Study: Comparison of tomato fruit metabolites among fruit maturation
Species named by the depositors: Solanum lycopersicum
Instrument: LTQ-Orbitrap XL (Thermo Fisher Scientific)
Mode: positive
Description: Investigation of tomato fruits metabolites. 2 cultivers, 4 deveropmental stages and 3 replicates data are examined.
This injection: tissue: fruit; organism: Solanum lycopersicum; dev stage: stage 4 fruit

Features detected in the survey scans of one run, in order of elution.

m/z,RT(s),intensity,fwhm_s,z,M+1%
327.103,3007,4.9e4,17,-,-
578.003,3007,4.1e4,15,-,-
327.112,3012,5.5e4,15,-,-
130.526,3024,3.7e4,36,-,-
578.132,3025,5.0e4,19,-,-
235.176,3027,5.1e4,17,-,-
578.207,3027,3.8e4,19,-,-
213.149,3027,3.7e4,11,-,-
280.263,3031,6.4e4,19,1,19
298.274,3033,1.4e5,23,1,18
327.126,3035,5.2e4,13,-,-
327.120,3039,5.3e4,11,-,-
199.301,3046,4.1e4,26,-,-
374.363,3046,4.0e4,17,-,-
370.332,3046,3.9e4,30,-,-
327.108,3054,4.7e4,15,-,-
205.086,3056,4.9e4,24,-,-
608.268,3057,6.1e4,218,-,-
235.175,3057,6.1e4,28,-,-
327.126,3057,5.4e4,15,-,-
279.159,3059,6.8e4,49,1,16
149.023,3061,5.6e4,69,-,-
235.176,3063,1.0e5,15,-,-
280.263,3063,7.8e4,19,1,26
378.027,3063,3.4e4,11,-,-
327.114,3065,4.9e4,11,-,-
578.139,3067,4.2e4,24,-,-
327.109,3069,5.6e4,6,-,-
372.347,3069,5.4e4,17,-,-
199.303,3072,6.2e4,23,-,-
389.112,3074,5.6e4,19,1,28
199.304,3080,6.2e4,13,-,-
297.082,3080,3.5e4,21,-,-
235.170,3086,3.7e4,39,-,-
577.792,3087,4.1e4,13,3,59
578.106,3089,3.4e4,43,-,-
199.300,3091,6.3e4,13,-,-
578.170,3091,3.4e4,9,-,-
327.120,3093,4.9e4,24,-,-
578.034,3097,3.7e4,17,-,-
199.302,3101,5.8e4,19,-,-
577.878,3104,4.3e4,17,-,-
235.176,3106,4.3e4,17,-,-
199.305,3110,6.5e4,9,-,-
577.949,3110,4.2e4,19,-,-
327.117,3114,3.6e4,9,-,-
577.920,3117,4.4e4,11,-,-
128.071,3119,6.5e4,18,-,-
235.175,3121,5.5e4,11,-,-
578.083,3124,3.5e4,31,-,-
578.200,3126,4.2e4,7,-,-
327.110,3128,6.1e4,20,-,-
190.061,3128,3.6e4,22,-,-
235.186,3130,7.7e4,25,1,15
199.302,3130,6.5e4,44,-,-
578.068,3135,3.6e4,25,-,-
327.105,3145,5.1e4,11,-,-
578.159,3145,4.4e4,38,-,-
199.297,3150,5.8e4,9,-,-
577.817,3152,4.2e4,13,-,-
327.111,3154,5.2e4,13,-,-
577.624,3154,4.4e4,8,-,-
327.099,3161,5.4e4,15,-,-
235.176,3163,6.0e4,51,-,-
776.573,3163,4.5e4,36,1,47
733.550,3165,5.0e4,30,-,-
578.054,3167,3.4e4,8,-,-
557.445,3169,8.7e4,41,1,20
578.026,3169,3.8e4,11,-,-
577.973,3169,3.8e4,19,-,-
644.494,3171,2.7e5,36,-,-
688.521,3171,2.3e5,32,1,32
732.547,3171,1.4e5,38,-,-
195.123,3171,4.9e4,56,-,-
327.083,3171,4.8e4,9,-,-
239.149,3171,3.7e4,47,-,-
198.503,3171,3.5e4,11,-,-
151.097,3173,6.5e4,43,-,-
600.468,3175,2.9e5,38,1,37
199.297,3176,7.8e4,22,-,-
645.498,3178,8.1e4,38,-,-
327.081,3184,5.0e4,9,-,-
107.070,3184,3.4e4,45,-,-
424.363,3186,1.9e5,41,1,25
451.363,3186,4.3e4,24,-,-
363.310,3188,1.3e5,41,1,22
513.419,3188,9.3e4,41,-,-
327.089,3188,4.4e4,13,-,-
380.337,3190,8.4e4,43,1,24
319.284,3190,8.3e4,38,-,-
407.337,3190,6.2e4,41,-,-
110.020,3190,5.5e4,51,-,-
336.311,3190,4.1e4,39,-,-
235.184,3192,8.7e4,73,-,-
577.857,3192,3.4e4,53,-,-
199.298,3195,5.6e4,21,-,-
327.100,3195,5.1e4,17,-,-
578.019,3199,4.3e4,17,-,-
577.863,3216,4.1e4,21,-,-
199.299,3220,7.2e4,32,-,-
